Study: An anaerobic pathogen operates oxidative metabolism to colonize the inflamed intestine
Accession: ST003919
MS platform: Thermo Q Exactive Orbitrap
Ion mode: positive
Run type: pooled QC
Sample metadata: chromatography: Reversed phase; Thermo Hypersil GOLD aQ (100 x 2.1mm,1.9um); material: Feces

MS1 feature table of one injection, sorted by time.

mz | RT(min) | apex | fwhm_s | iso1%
106.0863 | 25.66 | 6.1e5 | 8 | -
85.0845 | 25.66 | 5.0e5 | 1 | -
80.0498 | 25.66 | 4.3e5 | 6 | -
85.0846 | 25.67 | 5.2e5 | 5 | -
118.0862 | 25.68 | 2.6e6 | 9 | -
125.9863 | 25.68 | 5.2e5 | 37 | -
90.5262 | 25.68 | 7.4e5 | 4 | -
134.0812 | 25.69 | 5.6e5 | 6 | -
130.9665 | 25.70 | 3.6e5 | 2 | -
141.9587 | 25.70 | 5.6e5 | 3 | -
99.0555 | 25.73 | 4.8e5 | 1 | -
83.0609 | 25.74 | 9.0e5 | 1 | -
87.0810 | 25.75 | 3.5e5 | 1 | -
83.0609 | 25.75 | 9.7e5 | 1 | -
110.0200 | 25.75 | 6.9e5 | 4 | -
130.9665 | 25.76 | 3.7e5 | 3 | -
106.0863 | 25.77 | 6.3e5 | 1 | -
85.0846 | 25.77 | 5.0e5 | 3 | -
110.0200 | 25.78 | 6.7e5 | 1 | -
113.9637 | 25.78 | 7.8e5 | 9 | -
85.0846 | 25.79 | 4.9e5 | 1 | -
106.0863 | 25.80 | 6.2e5 | 3 | -
130.9665 | 25.80 | 3.6e5 | 8 | -
110.0200 | 25.81 | 6.8e5 | 3 | -
89.5071 | 25.81 | 4.0e5 | 11 | -
87.0809 | 25.81 | 3.7e5 | 13 | -
141.9587 | 25.81 | 5.7e5 | 1 | -
99.0555 | 25.81 | 5.5e5 | 6 | -
74.0964 | 25.82 | 3.3e5 | 1 | -
141.9587 | 25.84 | 5.7e5 | 1 | -
110.0200 | 25.85 | 7.5e5 | 4 | -
80.0498 | 25.85 | 3.9e5 | 3 | -
99.0555 | 25.85 | 5.5e5 | 3 | -
85.0846 | 25.85 | 5.0e5 | 3 | -
141.9587 | 25.88 | 5.8e5 | 3 | -
90.5262 | 25.88 | 7.3e5 | 1 | -
134.0812 | 25.88 | 5.7e5 | 18 | -
80.0498 | 25.90 | 3.8e5 | 3 | -
110.0202 | 25.90 | 5.0e5 | 2 | -
83.0609 | 25.92 | 1.1e6 | 16 | 2
113.9637 | 25.92 | 8.1e5 | 6 | -
141.9587 | 25.92 | 5.9e5 | 2 | -
130.9665 | 25.92 | 3.6e5 | 4 | -
85.0846 | 25.93 | 5.4e5 | 2 | -
90.5262 | 25.93 | 7.7e5 | 3 | -
80.0498 | 25.93 | 3.8e5 | 4 | -
158.9614 | 25.95 | 1.5e6 | 24 | -
141.9587 | 25.95 | 5.9e5 | 2 | -
106.0863 | 25.96 | 6.4e5 | 9 | -
85.0846 | 25.97 | 5.3e5 | 2 | -
89.5071 | 25.97 | 4.1e5 | 8 | -
130.9665 | 25.97 | 3.7e5 | 1 | -
113.9637 | 25.98 | 8.3e5 | 5 | -
90.5262 | 25.98 | 8.3e5 | 5 | -
80.0498 | 25.98 | 3.6e5 | 2 | -
130.9665 | 25.99 | 3.5e5 | 2 | -
141.9587 | 25.99 | 6.2e5 | 3 | -
85.0846 | 26.00 | 5.3e5 | 4 | -
141.9587 | 26.02 | 5.7e5 | 2 | -
110.0200 | 26.03 | 5.4e5 | 2 | -
130.9665 | 26.03 | 3.6e5 | 3 | -
118.0862 | 26.04 | 2.7e6 | 17 | -
141.9587 | 26.05 | 5.8e5 | 2 | -
134.0812 | 26.06 | 5.9e5 | 3 | -
90.5262 | 26.06 | 7.4e5 | 2 | -
113.9637 | 26.07 | 7.7e5 | 3 | -
89.5071 | 26.07 | 3.5e5 | 5 | -
134.0812 | 26.08 | 5.9e5 | 2 | -
85.0846 | 26.08 | 5.2e5 | 2 | -
141.9587 | 26.10 | 5.8e5 | 3 | -
85.0846 | 26.11 | 4.9e5 | 2 | -
83.0609 | 26.12 | 8.5e5 | 10 | 2
85.0846 | 26.12 | 5.2e5 | 1 | -
158.0030 | 26.12 | 5.1e5 | 36 | -
90.5262 | 26.14 | 7.6e5 | 5 | -
110.0200 | 26.14 | 5.7e5 | 6 | -
99.0555 | 26.14 | 5.1e5 | 9 | -
130.9665 | 26.14 | 3.4e5 | 6 | -
89.5071 | 26.15 | 3.8e5 | 23 | -
90.5262 | 26.15 | 6.9e5 | 3 | -
141.9587 | 26.15 | 6.3e5 | 3 | -
85.0847 | 26.15 | 4.8e5 | 1 | -
134.0812 | 26.16 | 5.8e5 | 6 | -
110.0199 | 26.16 | 4.7e5 | 3 | -
85.0846 | 26.18 | 5.0e5 | 4 | -
118.0862 | 26.19 | 2.8e6 | 11 | -
110.0199 | 26.21 | 4.4e5 | 3 | -
99.0554 | 26.21 | 4.6e5 | 1 | -
130.9665 | 26.22 | 3.5e5 | 5 | -
99.0555 | 26.23 | 4.7e5 | 1 | -
90.5262 | 26.24 | 6.8e5 | 5 | -
134.0812 | 26.24 | 6.3e5 | 13 | -
106.0863 | 26.24 | 7.2e5 | 17 | -
141.9587 | 26.24 | 6.1e5 | 6 | -
110.0200 | 26.26 | 4.6e5 | 3 | -
113.9637 | 26.27 | 7.9e5 | 6 | -
130.9665 | 26.27 | 3.4e5 | 3 | -
141.9587 | 26.29 | 6.0e5 | 2 | -
90.5262 | 26.30 | 7.3e5 | 2 | -
85.0846 | 26.30 | 5.5e5 | 3 | -
